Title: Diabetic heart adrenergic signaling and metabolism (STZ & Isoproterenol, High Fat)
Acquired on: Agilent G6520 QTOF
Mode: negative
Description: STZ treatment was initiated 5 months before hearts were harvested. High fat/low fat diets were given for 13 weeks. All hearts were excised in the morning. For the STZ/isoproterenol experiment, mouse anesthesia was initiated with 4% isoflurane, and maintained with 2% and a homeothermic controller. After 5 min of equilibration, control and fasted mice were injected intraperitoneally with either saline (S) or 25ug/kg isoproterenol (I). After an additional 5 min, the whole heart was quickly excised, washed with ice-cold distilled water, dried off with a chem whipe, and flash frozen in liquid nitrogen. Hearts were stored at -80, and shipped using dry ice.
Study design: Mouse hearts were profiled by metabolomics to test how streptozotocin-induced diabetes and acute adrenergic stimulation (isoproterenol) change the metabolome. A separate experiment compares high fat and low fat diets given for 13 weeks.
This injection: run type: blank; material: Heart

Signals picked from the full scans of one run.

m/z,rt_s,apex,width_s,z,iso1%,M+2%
260.918,1863,8.8e2,39,-,-,-
196.906,1863,8.8e2,26,-,-,-
174.954,1863,7.0e2,13,-,-,-
380.979,1863,5.9e2,7,-,-,-
581.958,1863,5.8e2,9,-,-,-
241.217,1865,6.8e2,15,-,-,-
318.881,1866,8.5e2,28,-,-,-
443.132,1866,8.2e2,77,-,-,-
176.901,1867,9.3e2,8,-,-,-
195.906,1867,8.0e2,17,-,-,-
325.181,1867,6.6e2,10,-,-,-
380.973,1869,7.6e2,20,-,-,-
330.974,1869,6.9e2,18,-,-,-
111.001,1869,6.5e2,94,-,-,-
223.029,1869,6.3e2,70,-,-,-
984.988,1869,5.4e2,10,-,-,-
280.904,1870,8.5e2,19,-,-,-
302.929,1870,6.8e2,15,-,-,-
242.961,1871,5.7e2,14,-,-,-
230.917,1871,5.6e2,57,-,-,-
285.098,1872,8.4e2,39,-,-,-
314.907,1872,6.3e2,11,-,-,-
1015.989,1872,5.5e2,12,-,-,-
293.181,1873,5.4e2,14,-,-,-
966.009,1875,6.1e2,23,-,-,-
311.165,1875,5.1e2,8,-,-,-
259.922,1876,1.2e3,144,-,-,-
208.937,1877,1.2e3,13,-,-,-
286.915,1877,1.0e3,6,-,-,-
285.101,1877,8.6e2,18,-,-,-
174.954,1877,6.3e2,12,-,-,-
396.859,1878,5.9e2,28,-,-,-
291.100,1878,5.5e2,9,-,-,-
422.231,1879,1.1e3,54,-,-,-
202.055,1879,5.3e2,13,-,-,-
465.127,1880,1.0e3,17,-,-,-
208.071,1881,9.2e2,40,-,-,-
157.124,1882,8.3e2,26,-,-,-
380.905,1882,8.1e2,31,-,-,-
241.217,1882,5.4e2,37,-,-,-
293.175,1882,5.4e2,14,-,-,-
442.136,1883,6.7e2,37,-,-,-
991.953,1884,9.1e2,238,-,-,-
156.950,1886,6.3e2,57,-,-,-
727.526,1886,6.2e2,37,-,-,-
280.906,1886,5.9e2,13,-,-,-
276.930,1886,5.2e2,11,-,-,-
430.979,1887,7.2e2,11,-,-,-
188.940,1887,6.5e2,49,-,-,-
443.137,1888,1.1e3,12,-,-,-
195.908,1888,7.8e2,27,-,-,-
442.142,1889,5.2e2,9,-,-,-
318.883,1890,7.5e2,26,-,-,-
210.932,1890,7.0e2,15,-,-,-
259.924,1891,1.0e3,9,-,-,-
230.984,1891,5.7e2,13,-,-,-
249.031,1892,5.6e2,7,-,-,-
311.166,1892,5.6e2,8,-,-,-
242.964,1892,5.4e2,10,-,-,-
232.999,1893,1.1e3,33,-,-,-
196.904,1893,7.4e2,8,-,-,-
367.242,1893,6.9e2,58,-,-,-
430.974,1893,6.7e2,31,-,-,-
214.914,1893,5.8e2,39,-,-,-
173.958,1894,7.5e2,51,-,-,-
281.248,1894,5.8e2,25,-,-,-
380.972,1894,5.6e2,10,-,-,-
284.265,1894,5.5e2,11,-,-,-
177.042,1896,9.4e2,45,-,-,-
392.292,1896,9.3e2,77,-,-,-
289.059,1897,1.2e3,17,1,27,-
442.139,1897,5.9e2,28,-,-,-
155.949,1897,5.6e2,25,-,-,-
1112.986,1898,1.3e3,258,-,-,-
233.046,1898,1.1e3,6,-,-,-
120.039,1898,8.6e2,57,-,-,-
171.138,1898,5.5e2,43,-,-,-
325.184,1899,7.5e2,51,-,-,-
480.974,1899,5.4e2,13,-,-,-
996.009,1899,5.3e2,83,-,-,-
710.945,1899,5.2e2,41,-,-,-
380.978,1900,7.7e2,40,-,-,-
312.908,1902,1.1e3,10,-,-,-
116.964,1903,1.2e3,6,-,-,-
174.957,1903,6.7e2,23,-,-,-
208.072,1904,1.2e3,92,-,-,-
260.920,1904,9.2e2,92,-,-,-
325.027,1904,8.0e2,86,-,-,-
271.100,1904,6.0e2,30,-,-,-
233.043,1904,1.0e3,12,-,-,-
280.904,1904,7.5e2,39,-,-,-
635.208,1904,7.0e2,21,1,51,-
302.927,1905,6.1e2,43,-,-,-
197.959,1905,5.2e2,6,-,-,-
293.176,1906,8.2e2,10,-,-,-
298.913,1906,6.4e2,6,-,-,-
202.055,1906,5.2e2,17,-,-,-
275.106,1907,9.1e2,23,-,-,-
227.205,1908,6.6e2,17,-,-,-
380.974,1908,5.3e2,15,-,-,-
288.910,1909,5.6e2,9,-,-,-
332.271,1910,1.1e3,187,-,-,-
176.900,1910,9.3e2,11,-,-,-
480.967,1910,5.5e2,8,-,-,-
223.029,1910,5.3e2,28,-,-,-
233.046,1911,1.2e3,8,-,-,-
263.006,1911,1.1e3,66,-,-,-
599.235,1911,7.9e2,104,-,-,-
188.941,1912,7.7e2,35,-,-,-
196.903,1912,6.8e2,12,-,-,-
691.978,1913,6.3e2,88,-,-,-
196.906,1913,6.0e2,10,-,-,-
702.516,1914,8.2e2,82,-,-,-
230.916,1914,6.9e2,14,-,-,-
443.129,1915,8.1e2,8,-,-,-
312.909,1918,1.3e3,131,-,-,-
275.107,1918,1.0e3,15,-,-,-
233.043,1919,1.1e3,12,-,-,-
285.099,1919,9.9e2,32,-,-,-
330.977,1922,7.3e2,43,-,-,-
210.933,1922,6.3e2,35,-,-,-
345.090,1922,5.3e2,14,-,-,-
727.527,1923,5.8e2,76,-,-,-
396.859,1923,5.7e2,17,-,-,-
984.990,1923,5.2e2,27,-,-,-
234.924,1923,5.1e2,20,-,-,-
465.130,1924,1.0e3,45,1,39,-
711.946,1924,9.0e2,10,-,-,-
141.016,1924,5.5e2,10,-,-,-
195.907,1925,7.8e2,48,-,-,-
162.838,1925,5.5e2,7,-,-,-
174.062,1925,5.5e2,10,-,-,-
247.046,1926,9.9e2,6,-,-,-
247.050,1927,9.8e2,66,-,-,-
392.289,1927,7.2e2,21,-,-,-
318.886,1927,6.2e2,6,-,-,-
330.919,1929,1.1e3,86,-,-,-
430.973,1929,5.8e2,11,-,-,-
136.892,1930,1.1e3,111,-,-,-
380.977,1930,7.2e2,65,-,-,-
171.140,1930,6.5e2,28,-,-,-
260.923,1930,6.1e2,15,-,-,-
196.903,1930,6.1e2,7,-,-,-
120.037,1931,6.8e2,8,-,-,-
367.240,1931,6.2e2,27,-,-,-
141.016,1932,5.8e2,21,-,-,-
210.929,1932,5.7e2,12,-,-,-
407.158,1932,5.7e2,56,-,-,-
202.055,1933,7.4e2,10,-,-,-
180.991,1933,5.1e2,17,-,-,-
280.984,1934,8.1e2,43,-,-,-
233.044,1935,1.2e3,12,-,-,-
275.108,1935,7.8e2,20,-,-,-
214.916,1937,6.1e2,10,-,-,-
314.905,1938,6.8e2,42,-,-,-
111.001,1938,6.5e2,52,-,-,-
981.274,1939,5.5e2,8,-,-,-
392.292,1940,8.3e2,21,-,-,-
188.940,1940,7.2e2,81,-,-,-
171.137,1940,5.9e2,8,-,-,-
173.958,1940,5.4e2,9,-,-,-
376.845,1940,5.3e2,42,-,-,-
196.904,1941,7.3e2,27,-,-,-
693.972,1942,6.8e2,28,-,-,-
120.039,1942,6.7e2,22,-,-,-
233.000,1943,1.2e3,57,-,-,-
265.148,1944,1.1e3,75,-,-,-
286.911,1944,8.9e2,26,-,-,-
256.236,1945,7.7e2,30,-,-,-
174.955,1945,6.1e2,15,-,-,-
316.881,1946,1.2e3,176,-,-,-
330.922,1946,6.9e2,7,-,-,-
430.979,1946,5.8e2,27,-,-,-
280.903,1946,5.7e2,15,-,-,-
316.879,1947,1.2e3,13,-,-,-
116.930,1947,9.6e2,41,-,-,-
263.009,1947,8.9e2,40,-,-,-
289.059,1948,1.3e3,97,-,-,-
233.047,1948,1.2e3,10,-,-,-
284.268,1948,6.2e2,23,-,-,-
157.123,1948,5.7e2,42,-,-,-
156.953,1948,5.6e2,7,-,-,-
325.033,1948,5.6e2,7,-,-,-
197.957,1948,5.6e2,11,-,-,-
260.921,1949,7.7e2,28,-,-,-
138.944,1949,5.1e2,10,-,-,-
422.230,1950,1.1e3,92,-,-,-
202.056,1950,6.6e2,8,-,-,-
443.135,1951,8.4e2,44,-,-,-
325.029,1953,8.0e2,50,-,-,-
442.133,1953,5.3e2,10,-,-,-
171.140,1953,5.3e2,14,-,-,-
176.895,1954,7.6e2,8,-,-,-
197.808,1954,7.4e2,29,-,-,-
1161.991,1954,5.2e2,78,-,-,-
195.907,1955,8.1e2,14,-,-,-
325.186,1955,6.2e2,27,-,-,-
177.042,1956,9.3e2,49,-,-,-
367.241,1956,6.0e2,18,-,-,-
173.957,1957,6.7e2,34,-,-,-
